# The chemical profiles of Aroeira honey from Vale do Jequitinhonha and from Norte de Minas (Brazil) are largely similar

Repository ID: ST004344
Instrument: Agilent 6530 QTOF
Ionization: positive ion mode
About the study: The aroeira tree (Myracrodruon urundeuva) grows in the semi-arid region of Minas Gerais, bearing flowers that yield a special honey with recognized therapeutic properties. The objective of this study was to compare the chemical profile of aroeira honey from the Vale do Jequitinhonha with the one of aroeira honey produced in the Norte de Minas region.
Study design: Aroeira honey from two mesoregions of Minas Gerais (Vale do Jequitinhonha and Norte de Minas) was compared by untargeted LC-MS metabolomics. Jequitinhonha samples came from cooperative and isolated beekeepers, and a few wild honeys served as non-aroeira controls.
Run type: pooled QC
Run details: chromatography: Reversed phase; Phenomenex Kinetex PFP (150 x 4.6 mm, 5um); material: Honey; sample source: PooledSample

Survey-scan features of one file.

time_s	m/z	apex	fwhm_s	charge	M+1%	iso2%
318	109.944	1.7e3	3	-	-	-
318	158.060	1.5e3	6	-	-	-
319	130.065	1.5e3	7	-	-	-
319	109.101	1.1e3	4	-	-	-
320	441.804	1.2e3	21	-	-	-
321	339.127	2.8e3	4	-	-	-
321	174.991	1.4e3	9	-	-	-
321	273.183	1.2e3	4	-	-	-
321	113.023	1.1e3	8	-	-	-
322	160.077	1.1e3	7	-	-	-
322	181.097	2.3e3	9	-	-	-
322	234.153	1.1e3	7	-	-	-
323	312.142	1.1e3	5	-	-	-
323	178.098	1.3e3	10	-	-	-
324	128.050	2.2e3	7	-	-	-
324	100.957	2.1e3	18	-	-	-
324	251.169	1.1e3	7	-	-	-
324	219.047	1.1e3	6	-	-	-
324	308.112	1.6e3	16	-	-	-
324	219.076	1.0e3	7	-	-	-
325	237.088	4.4e3	6	-	-	-
325	182.997	1.8e3	6	-	-	-
325	118.066	1.4e3	7	-	-	-
325	148.040	1.4e3	5	-	-	-
325	478.390	1.4e3	7	1	48	-
326	140.955	1.5e3	5	-	-	-
326	419.316	1.4e3	10	-	-	-
326	382.146	1.2e3	10	-	-	-
326	121.030	2.5e3	4	-	-	-
326	122.097	2.4e3	3	-	-	-
326	109.944	2.2e3	4	-	-	-
326	102.944	1.1e3	8	-	-	-
326	300.145	1.0e3	2	-	-	-
327	114.949	1.0e3	11	-	-	-
327	331.100	1.5e3	5	-	-	-
327	194.082	1.3e3	8	-	-	-
327	273.186	1.0e3	13	-	-	-
328	329.174	2.2e3	9	-	-	-
328	308.115	1.4e3	12	-	-	-
328	175.089	1.2e3	7	-	-	-
329	174.994	1.1e3	6	-	-	-
329	438.199	1.4e3	21	-	-	-
330	312.145	2.7e3	5	-	-	-
330	193.932	1.1e3	4	-	-	-
330	456.208	2.9e3	21	1	25	-
331	203.082	1.4e3	8	-	-	-
331	180.977	1.0e3	4	-	-	-
331	412.219	2.5e3	9	1	37	-
331	141.003	1.2e3	14	-	-	-
332	365.136	1.7e3	7	-	-	-
332	221.092	1.5e3	8	-	-	-
332	291.070	1.4e3	4	-	-	-
332	306.082	1.3e3	5	-	-	-
332	306.134	3.2e3	7	1	30	-
332	405.128	1.5e3	6	1	38	-
332	179.069	1.1e3	7	-	-	-
333	244.942	1.7e3	31	-	-	-
333	159.027	1.6e3	5	-	-	-
333	141.956	1.3e3	7	-	-	-
333	193.928	1.1e3	8	-	-	-
333	234.155	1.1e3	4	-	-	-
333	207.031	1.1e3	10	-	-	-
334	110.071	1.5e3	18	-	-	-
334	289.090	4.5e3	6	-	-	-
335	116.070	1.1e3	6	-	-	-
335	170.082	1.5e3	4	-	-	-
336	144.066	1.6e3	9	-	-	-
336	339.157	1.1e3	6	-	-	-
336	123.045	1.1e3	7	-	-	-
336	234.149	1.4e3	4	-	-	-
337	103.055	2.1e3	6	-	-	-
337	441.801	1.3e3	28	2	38	-
337	158.155	1.1e3	11	-	-	-
337	124.964	1.1e3	6	-	-	-
337	122.097	2.9e3	6	-	-	-
337	122.967	2.0e3	7	-	-	-
337	152.981	1.5e3	26	-	-	-
337	273.185	1.3e3	10	-	-	-
337	126.949	1.1e3	19	-	-	-
338	102.128	2.5e3	47	-	-	-
338	252.124	1.2e3	7	-	-	-
338	118.065	1.1e3	8	-	-	-
338	297.241	2.0e3	10	1	28	-
338	118.066	1.6e3	5	-	-	-
339	340.141	1.5e3	10	-	-	-
339	216.977	1.1e3	7	-	-	-
339	126.969	1.1e3	7	-	-	-
340	229.058	2.2e3	3	-	-	-
340	129.054	1.5e3	4	-	-	-
340	180.104	1.3e3	6	-	-	-
340	234.148	1.1e3	4	-	-	-
340	320.113	2.3e3	6	-	-	-
340	140.958	1.5e3	25	-	-	-
340	325.270	1.1e3	10	-	-	-
341	149.061	1.6e3	4	-	-	-
342	231.077	2.9e3	6	-	-	-
342	130.065	1.4e3	9	-	-	-
342	203.082	1.2e3	3	-	-	-
343	478.389	4.5e3	6	1	36	-
343	232.078	1.1e3	5	-	-	-
344	366.266	1.2e3	5	-	-	-
344	458.421	1.0e3	7	-	-	-
344	270.135	2.1e3	7	-	-	-
344	276.144	1.1e3	5	-	-	-
345	270.132	1.6e3	8	-	-	-
345	152.980	1.2e3	3	-	-	-
346	114.949	1.2e3	5	-	-	-
347	251.169	4.1e3	23	-	-	-
347	252.123	1.8e3	9	-	-	-
347	176.093	1.3e3	5	-	-	-
347	382.148	1.1e3	22	-	-	-
347	166.959	1.3e3	16	-	-	-
348	152.982	2.0e3	4	-	-	-
348	170.995	1.7e3	12	-	-	-
348	299.115	1.5e3	5	-	-	-
348	193.931	1.2e3	7	-	-	-
348	122.053	1.1e3	9	-	-	-
348	133.064	1.1e3	8	-	-	-
349	290.113	1.6e3	4	-	-	-
349	144.982	1.1e3	5	-	-	-
350	122.096	3.2e3	4	-	-	-
350	109.944	1.8e3	4	-	-	-
350	110.070	1.7e3	25	-	-	-
350	273.222	1.1e3	5	-	-	-
350	157.009	1.0e3	10	-	-	-
350	121.030	3.2e3	6	-	-	-
350	149.059	2.4e3	14	-	-	-
350	124.039	1.6e3	13	-	-	-
350	303.146	1.0e3	9	-	-	-
350	271.205	1.0e3	4	-	-	-
351	120.082	1.3e3	11	-	-	-
351	301.195	1.3e3	7	-	-	-
351	179.070	1.3e3	5	-	-	-
351	255.269	1.1e3	8	-	-	-
351	265.024	1.6e3	43	-	-	-
351	152.979	1.3e3	3	-	-	-
352	126.950	1.5e3	20	-	-	-
352	143.033	1.1e3	6	-	-	-
352	441.298	1.2e3	16	-	-	-
353	252.122	1.3e3	10	-	-	-
353	322.129	3.2e3	5	1	23	-
353	339.156	2.4e3	5	-	-	-
353	943.992	1.1e3	13	-	-	-
354	543.183	1.9e3	5	-	-	-
355	244.942	1.9e3	42	-	-	-
355	399.139	1.4e3	6	-	-	-
355	351.119	1.4e3	6	-	-	-
355	130.066	1.3e3	4	-	-	-
355	106.974	1.2e3	7	-	-	-
355	177.101	1.1e3	6	-	-	-
355	383.146	3.5e3	5	1	27	-
355	132.044	1.4e3	5	-	-	-
356	130.063	1.2e3	6	-	-	-
356	224.129	4.4e3	4	1	15	-
356	123.044	2.0e3	5	-	-	-
356	392.292	1.1e3	4	-	-	-
357	165.054	2.1e3	4	-	-	-
358	122.096	3.3e3	3	-	-	-
358	214.144	1.5e3	14	-	-	-
358	273.184	1.3e3	8	-	-	-
358	340.139	1.1e3	5	-	-	-
358	353.171	1.1e3	5	-	-	-
359	315.158	2.0e3	5	-	-	-
359	120.908	1.1e3	37	-	-	-
359	111.045	1.7e3	13	-	-	-
359	109.101	1.4e3	5	-	-	-
360	190.143	1.4e3	4	-	-	-
360	179.069	1.3e3	5	-	-	-
360	313.091	2.8e3	5	-	-	-
360	116.932	1.6e3	6	-	-	-
361	322.131	1.2e3	5	-	-	-
361	924.014	1.1e3	14	-	-	-
361	141.959	1.5e3	49	-	-	-
362	266.103	1.7e3	5	-	-	-
362	234.154	1.5e3	4	-	-	-
362	315.156	1.0e3	11	-	-	-
363	216.124	1.2e3	17	-	-	-
364	365.107	1.7e3	31	-	-	-
364	216.979	1.1e3	21	-	-	-
364	254.997	1.1e3	8	-	-	-
364	493.181	1.0e3	7	-	-	-
365	511.193	2.1e3	4	1	32	-
365	206.118	1.0e3	4	-	-	-
366	107.071	1.1e3	28	-	-	-
366	152.981	1.4e3	15	-	-	-
366	234.157	1.2e3	11	-	-	-
367	308.114	1.7e3	7	-	-	-
367	297.240	1.6e3	11	-	-	-
368	136.063	2.0e3	6	-	-	-
368	214.144	1.3e3	15	-	-	-
369	282.119	1.9e3	5	-	-	-
369	315.160	1.0e3	15	-	-	-
369	490.193	4.2e3	6	-	-	-
369	180.104	2.4e3	6	-	-	-
369	441.803	1.2e3	16	-	-	-
370	311.074	4.1e3	4	1	17	-
370	150.079	1.0e3	3	-	-	-
370	324.145	2.1e3	4	-	-	-
370	437.164	1.4e3	5	-	-	-
370	137.964	1.3e3	10	-	-	-
371	412.218	2.7e3	8	-	-	-
371	365.133	2.4e3	5	-	-	-
371	149.061	1.4e3	6	-	-	-
371	152.982	1.5e3	27	-	-	-
371	126.966	1.3e3	11	-	-	-
371	166.959	1.1e3	30	-	-	-
372	173.071	3.5e3	5	-	-	-
372	113.964	2.2e3	29	-	-	-
372	318.156	1.2e3	5	-	-	-
372	162.128	1.1e3	4	-	-	-
372	234.152	1.1e3	8	-	-	-
373	107.050	1.8e3	6	-	-	-
374	351.120	3.2e3	5	-	-	-
374	194.118	2.9e3	26	1	22	-
374	274.107	2.4e3	6	-	-	-
374	135.044	1.7e3	19	-	-	-
374	120.081	3.4e3	8	-	-	-
374	220.098	2.2e3	6	-	-	-
374	166.087	1.8e3	6	-	-	-
374	149.058	1.7e3	7	-	-	-
374	174.090	1.4e3	4	-	-	-
374	275.110	1.0e3	4	-	-	-
375	246.114	4.3e3	5	-	-	-
375	174.093	1.3e3	5	-	-	-
375	330.145	1.2e3	4	-	-	-
375	136.077	2.4e3	7	-	-	-
375	232.099	1.6e3	11	-	-	-
376	136.075	2.2e3	5	-	-	-
376	142.064	1.3e3	4	-	-	-
376	153.041	1.1e3	5	-	-	-
376	131.930	4.6e3	142	-	-	-
376	143.072	1.7e3	3	-	-	-
376	115.055	1.1e3	4	-	-	-
376	159.069	1.1e3	4	-	-	-
377	128.951	3.1e3	196	-	-	-
377	323.126	1.5e3	5	-	-	-
377	132.081	3.7e3	5	-	-	-
377	252.124	1.1e3	4	-	-	-
378	501.158	1.3e3	4	-	-	-
378	320.114	1.0e3	10	-	-	-
378	100.956	1.8e3	11	-	-	-
379	112.956	1.7e3	28	-	-	-
380	339.155	1.2e3	8	-	-	-
380	126.968	1.6e3	4	-	-	-
381	265.024	1.9e3	10	-	-	-
381	347.291	4.3e3	3	-	-	-
381	196.131	1.6e3	4	-	-	-
382	138.965	1.5e3	16	-	-	-
383	152.979	1.5e3	12	-	-	-
383	161.061	1.3e3	7	-	-	-
383	162.131	1.1e3	12	-	-	-
385	193.930	1.0e3	38	-	-	-
385	232.097	1.4e3	13	-	-	-
386	122.968	1.8e3	6	-	-	-
386	240.124	1.4e3	4	-	-	-
386	207.033	1.1e3	14	-	-	-
387	136.076	1.6e3	6	-	-	-
387	118.087	2.2e3	11	-	-	-
387	344.137	1.0e3	6	-	-	-
388	113.964	2.4e3	12	-	-	-
388	141.958	1.3e3	10	-	-	-
388	319.131	1.2e3	3	-	-	-
388	412.219	1.0e3	9	-	-	-
388	175.918	1.3e3	3	-	-	-
388	114.950	1.1e3	14	-	-	-
389	274.110	1.8e3	7	1	30	-
389	146.060	1.3e3	6	-	-	-
389	135.044	1.0e3	8	-	-	-
390	652.246	2.2e3	7	1	36	-
390	178.123	1.7e3	14	-	-	-
390	220.097	1.7e3	9	-	-	-
390	247.117	1.3e3	11	-	-	-
390	190.088	1.3e3	4	-	-	-
390	144.065	1.1e3	5	-	-	-
390	402.064	2.7e3	8	-	-	-
390	473.128	2.7e3	6	1	19	-
391	274.107	2.5e3	11	-	-	-
391	412.092	1.9e3	7	-	-	-
391	143.058	1.5e3	12	-	-	-
391	162.091	4.4e3	14	-	-	-
391	144.079	2.7e3	4	-	-	-
391	232.137	2.3e3	5	-	-	-
391	150.092	1.7e3	8	-	-	-
391	202.084	1.5e3	8	-	-	-
391	218.079	1.3e3	8	-	-	-
391	388.079	1.3e3	7	-	-	-
392	464.064	2.5e3	10	-	-	-
392	1058.297	1.1e3	9	-	-	-
392	709.190	3.1e3	9	-	-	-
392	276.056	2.8e3	16	-	-	-
392	244.097	2.2e3	15	-	-	-
392	217.107	1.9e3	12	-	-	-
392	404.062	1.6e3	5	-	-	-
392	715.196	1.6e3	4	1	49	-
392	126.949	1.3e3	30	-	-	-
393	313.137	4.8e3	14	-	-	-
393	699.232	3.6e3	10	1	43	-
393	297.240	2.0e3	5	-	-	-
393	127.039	3.5e3	9	-	-	-
393	418.035	2.6e3	13	-	-	-
393	280.119	2.1e3	6	-	-	-
393	315.156	1.7e3	4	-	-	-
393	546.151	1.5e3	7	-	-	-
393	293.181	1.3e3	8	-	-	-
393	420.034	1.2e3	10	-	-	-
393	112.040	1.1e3	6	-	-	-
394	121.029	3.7e3	7	-	-	-
394	923.012	3.6e3	8	1	19	-
394	164.987	1.7e3	5	-	-	-
394	298.127	1.5e3	4	-	-	-
394	297.243	1.4e3	12	-	-	-
394	145.051	1.3e3	9	-	-	-
394	331.148	2.1e3	5	-	-	-
394	715.200	1.9e3	13	-	-	-
394	264.056	1.9e3	13	-	-	-
394	677.241	1.3e3	11	-	-	-
394	710.195	1.1e3	11	-	-	-
395	268.119	2.0e3	5	-	-	-
395	179.089	2.0e3	13	-	-	-
395	731.172	1.9e3	12	-	-	-
395	279.159	1.9e3	10	-	-	-
395	204.102	1.5e3	8	-	-	-
395	708.188	1.2e3	11	-	-	-
395	222.114	1.1e3	7	-	-	-
395	135.095	1.1e3	4	-	-	-
395	382.059	3.2e3	12	-	-	-
395	501.158	2.8e3	6	1	45	-
395	694.223	2.1e3	11	1	37	-
395	405.174	1.9e3	8	-	-	-
395	368.098	1.5e3	13	-	-	-
395	752.146	1.5e3	11	-	-	-
396	332.111	3.8e3	11	1	28	-
396	353.134	3.4e3	6	-	-	-
396	553.148	2.3e3	6	-	-	-
396	250.039	2.3e3	5	-	-	-
396	547.139	1.7e3	6	-	-	-
396	546.143	1.7e3	6	-	-	-
396	855.270	1.6e3	5	1	44	-
396	679.233	1.5e3	10	-	-	-
396	314.101	1.3e3	7	-	-	-
396	753.153	1.3e3	7	1	58	-
396	721.215	1.2e3	11	-	-	-
396	556.170	1.2e3	5	-	-	-
396	293.173	1.1e3	9	-	-	-
396	375.124	1.1e3	8	-	-	-
396	385.086	3.1e3	4	-	-	-
396	529.152	2.8e3	5	-	-	-
396	117.058	2.1e3	8	-	-	-
396	539.160	2.0e3	5	-	-	-
396	723.194	2.0e3	3	1	44	-
396	292.027	1.9e3	10	-	-	-
396	517.179	1.8e3	5	-	-	-
396	331.100	1.4e3	4	-	-	-
396	1104.247	1.4e3	5	1	57	-
396	120.709	1.4e3	4	-	-	-
396	387.087	1.3e3	5	-	-	-
396	569.117	1.2e3	5	-	-	-
396	407.067	1.1e3	4	-	-	-
396	896.242	1.1e3	5	-	-	-
396	266.014	1.0e3	4	-	-	-
397	520.204	4.1e3	4	1	43	-
397	188.068	3.6e3	5	-	-	-
397	701.214	2.9e3	6	1	34	-
397	391.096	2.6e3	6	-	-	-
397	385.083	2.6e3	5	-	-	-
397	518.215	2.6e3	4	1	51	-
397	499.167	2.1e3	5	1	24	-
397	381.052	1.6e3	13	-	-	-
397	549.159	1.6e3	3	-	-	-
397	387.162	1.6e3	3	-	-	-
397	373.107	1.6e3	7	-	-	-
397	542.186	1.5e3	4	-	-	-
397	386.086	1.5e3	4	-	-	-
397	230.079	1.4e3	10	-	-	-
397	421.064	1.4e3	5	-	-	-
397	257.979	1.4e3	6	-	-	-
397	734.190	1.3e3	5	-	-	-
397	544.113	1.3e3	6	-	-	-
397	550.163	1.2e3	4	1	57	-
397	578.156	1.2e3	4	-	-	-
397	202.088	1.1e3	7	-	-	-
397	317.982	1.1e3	6	-	-	-
397	255.983	2.7e3	6	-	-	-
397	528.144	2.6e3	8	-	-	-
397	515.188	2.4e3	7	-	-	-
397	339.109	2.0e3	6	-	-	-
397	101.039	1.6e3	5	-	-	-
397	392.097	1.3e3	7	-	-	-
398	365.107	2.2e3	15	-	-	-
398	302.011	2.0e3	6	-	-	-
398	299.114	1.5e3	5	-	-	-
398	167.034	1.3e3	14	-	-	-
398	339.105	2.2e3	9	-	-	-
398	730.169	1.4e3	8	-	-	-
398	554.150	1.1e3	7	-	-	-
399	109.052	1.1e3	3	-	-	-
399	260.079	1.1e3	3	-	-	-
399	135.046	1.1e3	5	-	-	-
400	311.075	2.5e3	8	-	-	-
400	454.170	1.4e3	10	-	-	-
